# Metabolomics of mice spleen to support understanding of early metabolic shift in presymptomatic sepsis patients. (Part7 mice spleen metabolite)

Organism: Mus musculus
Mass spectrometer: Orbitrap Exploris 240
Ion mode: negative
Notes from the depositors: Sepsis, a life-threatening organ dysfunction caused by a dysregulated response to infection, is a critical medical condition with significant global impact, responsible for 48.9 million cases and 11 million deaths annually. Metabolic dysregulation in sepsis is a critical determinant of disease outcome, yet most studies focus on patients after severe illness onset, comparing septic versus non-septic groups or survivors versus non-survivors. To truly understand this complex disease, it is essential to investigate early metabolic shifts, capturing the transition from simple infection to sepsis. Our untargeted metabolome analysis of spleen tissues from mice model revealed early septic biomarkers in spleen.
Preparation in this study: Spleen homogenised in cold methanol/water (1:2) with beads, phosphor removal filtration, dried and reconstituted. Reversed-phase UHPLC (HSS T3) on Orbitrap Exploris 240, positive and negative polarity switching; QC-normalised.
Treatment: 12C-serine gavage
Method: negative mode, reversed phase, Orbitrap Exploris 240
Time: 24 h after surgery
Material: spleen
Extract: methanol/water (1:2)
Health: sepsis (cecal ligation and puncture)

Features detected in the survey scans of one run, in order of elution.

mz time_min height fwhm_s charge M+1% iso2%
219.845 1.78 1.7e5 11 - - -
239.903 1.78 1.3e5 10 - - -
221.842 1.78 1.3e5 11 - - -
375.037 1.78 1.3e5 3 - - -
354.980 1.78 8.5e4 3 - - -
248.904 1.78 6.1e4 10 - - -
170.941 1.79 1.2e5 75 - - -
365.008 1.79 9.9e4 3 - - -
256.955 1.79 9.1e4 14 - - -
254.982 1.80 1.0e5 3 - - -
748.398 1.80 9.5e4 3 1 41 -
349.868 1.80 6.9e4 21 - - -
342.088 1.82 6.6e4 3 - - -
270.010 1.83 4.5e5 3 1 9 -
419.933 1.83 3.4e5 3 1 24 -
400.055 1.83 3.3e5 3 1 20 -
251.973 1.83 3.1e5 3 - - -
322.039 1.83 3.0e5 3 - - -
330.072 1.83 2.8e5 3 - - -
446.061 1.83 2.7e5 3 1 20 -
173.009 1.83 2.2e5 4 - - -
349.120 1.83 2.1e5 3 - - -
407.016 1.83 1.8e5 3 1 18 -
241.945 1.83 1.3e5 3 - - -
251.115 1.83 1.3e5 3 - - -
253.971 1.83 1.2e5 3 - - -
286.062 1.83 1.1e5 3 - - -
242.015 1.83 1.1e5 3 - - -
653.940 1.83 1.0e5 3 1 33 -
373.927 1.83 1.0e5 3 - - -
278.049 1.83 1.0e5 3 - - -
324.036 1.83 9.3e4 3 - - -
389.005 1.83 8.3e4 3 - - -
491.007 1.83 8.1e4 2 - - -
303.005 1.83 7.9e4 3 - - -
103.920 1.83 7.9e4 5 - - -
243.942 1.83 7.6e4 3 - - -
345.045 1.83 7.5e4 3 - - -
208.972 1.83 7.1e4 3 - - -
205.968 1.83 6.9e4 3 - - -
89.941 1.83 6.5e4 3 - - -
241.012 1.83 6.3e4 5 - - -
87.925 1.83 6.1e4 4 - - -
319.961 1.83 5.7e4 3 - - -
361.010 1.83 5.7e4 3 - - -
208.986 1.83 5.5e4 4 - - -
329.989 1.83 5.4e4 3 - - -
250.965 1.84 2.7e5 4 - - -
143.935 1.84 1.1e5 19 - - -
307.000 1.84 9.6e4 4 - - -
252.963 1.84 9.1e4 4 - - -
232.041 1.84 8.1e4 3 - - -
258.999 1.84 7.0e4 4 - - -
273.972 1.84 6.1e4 4 - - -
436.032 1.84 5.3e4 3 - - -
328.982 1.85 2.0e5 5 - - -
240.937 1.85 1.4e5 5 - - -
242.934 1.85 1.1e5 4 - - -
582.866 1.85 9.6e4 5 1 38 -
318.953 1.85 9.2e4 4 - - -
158.908 1.85 7.6e4 7 - - -
374.987 1.85 7.2e4 5 - - -
278.910 1.85 6.0e4 4 - - -
205.840 1.87 3.6e5 3 - - -
207.837 1.87 3.4e5 3 - - -
161.850 1.87 1.4e5 3 - - -
209.834 1.87 1.3e5 3 - - -
163.847 1.87 1.3e5 3 - - -
285.103 1.87 9.5e4 3 - - -
129.867 1.87 9.1e4 3 - - -
238.875 1.87 8.4e4 3 - - -
248.904 1.87 8.3e4 3 - - -
189.871 1.87 8.2e4 3 - - -
148.879 1.87 7.9e4 3 - - -
293.885 1.87 7.1e4 3 - - -
226.901 1.87 6.0e4 3 - - -
162.893 1.87 5.9e4 29 - - -
102.949 1.88 2.9e5 3 - - -
239.903 1.88 1.4e5 15 - - -
323.029 1.88 1.1e5 3 - - -
344.866 1.88 5.7e4 15 - - -
243.099 1.90 9.1e4 3 - - -
415.184 1.90 7.0e4 4 - - -
233.078 1.90 5.7e4 3 - - -
460.126 1.91 4.3e5 3 - - -
303.029 1.91 2.7e5 3 - - -
293.000 1.91 2.3e5 3 - - -
291.992 1.91 2.0e5 3 - - -
302.021 1.91 1.9e5 3 - - -
305.029 1.91 1.9e5 3 - - -
331.963 1.91 1.2e5 3 - - -
325.973 1.91 9.4e4 3 - - -
286.026 1.91 9.1e4 3 - - -
319.073 1.91 8.6e4 3 - - -
344.031 1.91 7.4e4 3 - - -
350.975 1.91 7.0e4 3 - - -
405.985 1.91 6.1e4 3 - - -
307.025 1.91 5.8e4 3 - - -
346.031 1.91 5.7e4 3 - - -
175.942 1.91 5.6e4 12 - - -
336.002 1.91 5.4e4 3 - - -
339.838 1.92 9.3e4 8 1 21 36
319.028 1.92 8.4e4 10 1 27 -
238.858 1.92 6.6e4 10 - - -
143.952 1.92 6.0e4 5 - - -
157.931 1.92 5.8e4 5 - - -
185.947 1.92 5.5e4 11 - - -
160.842 1.93 4.1e5 10 - - -
162.839 1.93 4.1e5 10 - - -
102.949 1.93 2.6e5 5 - - -
272.958 1.93 1.8e5 3 - - -
304.984 1.93 1.7e5 3 - - -
258.979 1.93 1.7e5 3 - - -
164.836 1.93 1.5e5 9 - - -
126.881 1.93 1.4e5 21 - - -
187.861 1.93 1.2e5 8 - - -
305.992 1.93 9.9e4 3 - - -
183.848 1.93 9.5e4 10 - - -
256.955 1.93 8.9e4 15 - - -
128.035 1.93 8.6e4 3 - - -
192.034 1.93 8.4e4 3 - - -
172.868 1.93 7.9e4 23 - - -
189.858 1.93 7.7e4 9 - - -
262.929 1.93 7.1e4 2 - - -
228.968 1.93 6.5e4 3 - - -
295.963 1.93 6.1e4 2 - - -
185.845 1.93 5.7e4 10 - - -
178.018 1.94 1.8e5 3 - - -
170.833 1.94 7.5e4 15 - - -
250.929 1.95 1.2e5 3 - - -
197.808 1.95 1.2e5 10 - - -
171.077 1.95 1.1e5 5 - - -
260.958 1.95 1.0e5 3 - - -
116.035 1.95 9.9e4 3 - - -
500.321 1.95 8.9e4 3 - - -
240.900 1.95 6.4e4 3 - - -
199.805 1.95 5.6e4 10 - - -
74.025 1.95 5.4e4 3 - - -
244.167 1.96 2.1e5 3 1 14 -
200.068 1.96 5.9e4 2 - - -
274.141 1.98 3.8e5 4 1 11 -
328.969 1.98 7.0e4 4 - - -
309.041 1.98 5.5e4 3 - - -
353.913 1.99 1.2e5 3 - - -
321.930 1.99 1.0e5 4 - - -
203.067 1.99 1.0e5 4 - - -
355.910 1.99 9.3e4 3 - - -
340.943 1.99 8.4e4 4 - - -
315.941 1.99 7.0e4 3 - - -
395.953 1.99 6.7e4 5 - - -
239.077 1.99 6.2e4 4 - - -
168.836 1.99 5.4e4 15 - - -
102.949 2.00 2.3e5 3 - - -
255.822 2.00 1.0e5 11 - - -
257.819 2.00 1.0e5 10 - - -
201.088 2.00 8.4e4 11 - - -
270.157 2.00 7.9e4 3 - - -
219.845 2.01 2.2e5 10 - - -
231.871 2.01 7.5e4 14 - - -
233.078 2.01 6.4e4 4 - - -
232.094 2.01 5.9e4 3 - - -
221.842 2.02 1.4e5 10 - - -
238.875 2.02 1.1e5 8 - - -
195.811 2.02 8.9e4 10 - - -
207.837 2.03 4.6e5 8 - - -
205.840 2.03 4.3e5 8 - - -
197.902 2.03 4.0e5 8 - - -
229.874 2.03 1.9e5 14 - - -
161.850 2.03 1.7e5 8 - - -
163.847 2.03 1.6e5 9 - - -
187.874 2.03 1.5e5 6 - - -
209.834 2.03 1.4e5 8 - - -
219.863 2.03 1.2e5 8 - - -
129.867 2.03 1.1e5 9 - - -
179.936 2.03 1.1e5 15 - - -
223.902 2.03 9.0e4 10 - - -
213.873 2.03 8.1e4 8 - - -
465.787 2.03 8.1e4 14 - - -
123.878 2.03 7.1e4 9 - - -
293.885 2.03 7.1e4 8 - - -
143.884 2.03 6.7e4 8 - - -
265.890 2.03 6.5e4 5 - - -
173.926 2.03 6.5e4 9 - - -
228.846 2.03 6.2e4 8 - - -
91.912 2.03 5.8e4 10 - - -
165.844 2.03 5.7e4 8 - - -
252.916 2.03 5.2e4 4 - - -
102.949 2.05 2.4e5 9 - - -
199.899 2.05 1.6e5 9 - - -
153.913 2.05 1.2e5 9 - - -
189.870 2.05 1.1e5 8 - - -
511.793 2.05 9.8e4 14 - - -
275.919 2.05 5.9e4 8 - - -
249.055 2.07 2.0e5 4 - - -
298.906 2.07 6.1e4 3 - - -
389.168 2.08 7.5e4 4 - - -
213.889 2.09 3.1e5 6 - - -
173.963 2.09 1.9e5 3 - - -
346.880 2.09 1.9e5 4 1 13 -
227.937 2.09 1.9e5 4 - - -
215.886 2.09 1.8e5 6 - - -
186.046 2.09 1.4e5 4 - - -
229.952 2.09 1.2e5 4 - - -
233.947 2.09 1.2e5 6 - - -
268.978 2.09 1.2e5 3 - - -
187.978 2.09 1.1e5 3 - - -
244.968 2.09 1.1e5 3 - - -
188.949 2.09 9.8e4 4 - - -
201.958 2.09 9.7e4 3 - - -
260.909 2.09 9.3e4 6 - - -
229.972 2.09 8.6e4 4 - - -
256.911 2.09 8.5e4 6 - - -
169.899 2.09 8.5e4 6 - - -
155.952 2.09 8.0e4 3 - - -
183.947 2.09 7.9e4 4 - - -
392.886 2.09 7.7e4 4 1 14 -
179.928 2.09 7.6e4 6 - - -
115.021 2.09 7.4e4 4 - - -
203.014 2.09 7.0e4 3 - - -
232.975 2.09 7.0e4 2 - - -
180.917 2.09 6.6e4 4 - - -
420.916 2.09 6.1e4 3 - - -
377.898 2.09 6.0e4 4 - - -
332.900 2.09 5.7e4 3 - - -
261.910 2.09 5.6e4 4 - - -
258.909 2.09 5.5e4 5 - - -
185.963 2.09 5.5e4 4 - - -
225.915 2.09 5.4e4 6 - - -
172.947 2.09 5.4e4 4 - - -
178.920 2.11 2.4e5 4 - - -
262.909 2.11 1.4e5 6 - - -
259.910 2.11 8.7e4 6 - - -
144.959 2.11 7.8e4 4 - - -
334.880 2.11 6.4e4 6 - - -
264.912 2.11 5.6e4 5 - - -
374.042 2.11 5.6e4 2 - - -
223.918 2.12 1.6e5 6 - - -
331.024 2.12 8.1e4 4 - - -
319.987 2.12 7.7e4 4 - - -
330.016 2.12 6.0e4 4 - - -
262.087 2.13 1.6e5 4 - - -
261.073 2.15 1.1e5 4 - - -
219.845 2.16 1.8e5 11 - - -
389.053 2.16 1.4e5 3 1 15 -
228.099 2.16 1.3e5 4 - - -
221.842 2.16 1.2e5 12 - - -
368.995 2.16 1.0e5 3 - - -
379.024 2.16 9.7e4 3 1 19 29
344.055 2.16 7.5e4 4 - - -
370.992 2.16 6.0e4 4 - - -
126.881 2.18 1.2e5 6 - - -
256.955 2.18 9.7e4 9 - - -
187.109 2.18 9.7e4 4 - - -
187.861 2.18 7.5e4 6 - - -
128.878 2.18 7.3e4 6 - - -
183.848 2.18 6.6e4 6 - - -
231.871 2.19 7.5e4 11 - - -
306.008 2.20 9.9e4 4 - - -
333.089 2.20 6.0e4 4 - - -
173.093 2.21 3.6e5 4 1 7 -
317.044 2.21 1.7e5 3 1 11 66
316.036 2.21 1.2e5 4 - - -
345.978 2.21 1.0e5 4 - - -
524.135 2.21 9.7e4 3 - - -
488.158 2.21 9.7e4 3 1 37 -
364.990 2.21 6.3e4 4 - - -
307.016 2.21 6.0e4 3 - - -
339.989 2.21 6.0e4 4 - - -
257.819 2.23 7.9e4 12 - - -
300.042 2.23 5.5e4 4 - - -
119.908 2.25 8.8e4 7 - - -
89.024 2.26 4.2e5 17 - - -
405.975 2.26 5.3e4 4 - - -
144.923 2.27 1.8e5 7 - - -
213.873 2.27 7.5e4 7 - - -
303.914 2.27 7.1e4 7 - - -
163.847 2.30 1.3e5 12 - - -
219.863 2.30 1.3e5 11 - - -
238.875 2.30 8.6e4 8 - - -
116.928 2.31 3.1e5 25 - - -
191.020 2.31 2.7e5 7 1 9 -
293.885 2.31 8.0e4 7 - - -
289.937 2.31 6.2e4 6 - - -
348.859 2.32 2.9e5 17 - - -
274.859 2.32 9.0e4 35 - - -
158.908 2.32 6.2e4 13 - - -
230.966 2.32 5.5e4 4 - - -
385.983 2.33 3.5e5 4 - - -
352.022 2.33 3.3e5 3 - - -
283.946 2.33 3.1e5 4 - - -
273.917 2.33 2.9e5 2 - - -
301.982 2.33 2.8e5 4 - - -
233.953 2.33 2.5e5 4 - - -
360.953 2.33 2.2e5 4 1 21 -
237.055 2.33 2.0e5 4 - - -
274.906 2.33 1.9e5 4 - - -
232.931 2.33 1.6e5 5 - - -
223.924 2.33 1.5e5 4 - - -
387.980 2.33 1.4e5 3 - - -
394.016 2.33 1.4e5 2 - - -
614.838 2.33 1.3e5 4 1 29 -
338.971 2.33 1.3e5 4 - - -
284.934 2.33 1.2e5 4 - - -
405.899 2.33 1.2e5 4 - - -
188.941 2.33 1.2e5 5 1 13 -
285.942 2.33 1.1e5 4 - - -
406.959 2.33 1.1e5 4 - - -
717.884 2.33 1.0e5 4 - - -
264.013 2.33 9.4e4 4 - - -
229.937 2.33 7.7e4 5 - - -
294.962 2.33 7.1e4 4 - - -
305.944 2.33 6.7e4 4 - - -
157.931 2.33 6.6e4 5 - - -
185.947 2.33 6.5e4 5 - - -
499.976 2.33 6.3e4 3 - - -
102.934 2.33 6.2e4 8 - - -
175.942 2.33 6.1e4 5 - - -
143.952 2.33 5.8e4 5 - - -
439.904 2.33 5.5e4 4 - - -
449.910 2.33 5.3e4 4 - - -
293.975 2.34 3.7e5 4 - - -
282.937 2.34 3.3e5 4 - - -
162.839 2.34 3.3e5 4 - - -
160.842 2.34 3.1e5 4 - - -
510.005 2.34 3.1e5 4 - - -
248.976 2.34 3.0e5 4 - - -
272.909 2.34 2.9e5 4 - - -
102.949 2.34 2.6e5 10 - - -
155.874 2.34 2.6e5 4 - - -
463.999 2.34 2.3e5 4 - - -
157.872 2.34 1.4e5 5 - - -
238.948 2.34 1.3e5 4 - - -
310.882 2.34 1.2e5 4 - - -
164.836 2.34 1.1e5 4 - - -
290.971 2.34 9.6e4 4 - - -
334.977 2.34 5.5e4 4 - - -
304.869 2.36 2.6e5 55 - - -
308.885 2.36 1.2e5 4 - - -
276.139 2.36 8.7e4 4 - - -
350.925 2.36 8.4e4 4 - - -
133.907 2.37 1.1e5 16 - - -
189.871 2.39 1.1e5 7 - - -
213.873 2.39 9.0e4 7 - - -
283.856 2.39 5.3e4 6 - - -
242.887 2.39 5.3e4 6 - - -
144.923 2.41 3.2e5 3 - - -
173.926 2.41 2.3e5 4 - - -
119.907 2.41 2.1e5 3 - - -
101.934 2.41 1.7e5 3 - - -
85.947 2.41 1.6e5 3 - - -
134.895 2.41 1.4e5 3 - - -
115.921 2.41 1.3e5 3 - - -
235.076 2.41 1.2e5 4 - - -
99.926 2.41 9.1e4 4 - - -
130.936 2.41 7.8e4 3 - - -
293.885 2.41 7.3e4 7 - - -
252.916 2.41 6.2e4 7 - - -
102.949 2.44 2.6e5 11 - - -
229.874 2.44 2.3e5 88 - - -
134.988 2.44 1.0e5 51 - - -
239.903 2.45 1.6e5 32 - - -
126.881 2.45 1.6e5 7 - - -
187.861 2.45 1.0e5 6 - - -
128.878 2.45 9.6e4 8 - - -
172.868 2.45 9.3e4 9 - - -
231.871 2.45 8.6e4 87 - - -
180.973 2.45 7.8e4 92 - - -
189.858 2.45 6.6e4 6 - - -
344.866 2.45 6.1e4 16 - - -
160.842 2.46 4.0e5 6 1 3 93
164.836 2.46 1.2e5 6 - - -
183.848 2.46 9.2e4 7 - - -
257.914 2.46 8.1e4 108 - - -
238.858 2.46 6.9e4 5 - - -
185.845 2.46 6.1e4 6 - - -
339.838 2.48 9.1e4 5 1 17 31
359.996 2.49 1.4e5 4 1 13 14
403.105 2.49 1.2e5 4 1 20 -
358.988 2.49 8.8e4 4 - - -
358.107 2.49 7.8e4 5 1 17 36
393.076 2.49 6.5e4 3 - - -
89.024 2.51 3.5e5 18 - - -
257.819 2.52 9.3e4 34 - - -
265.851 2.52 5.8e4 51 - - -
219.845 2.53 2.2e5 86 - - -
197.808 2.53 1.3e5 35 - - -
195.811 2.53 1.1e5 34 - - -
161.850 2.57 2.4e5 32 - - -
116.928 2.57 2.2e5 6 - - -
123.902 2.57 1.6e5 16 - - -
189.871 2.57 1.3e5 49 - - -
228.846 2.57 7.4e4 31 - - -
210.879 2.57 6.8e4 32 - - -
255.822 2.58 9.6e4 32 - - -
221.842 2.59 1.6e5 85 - - -
313.953 2.59 5.9e4 4 - - -
155.874 2.60 1.7e5 9 - - -
254.897 2.63 3.3e5 4 - - -
288.877 2.63 2.4e5 4 - - -
290.874 2.63 2.2e5 4 - - -
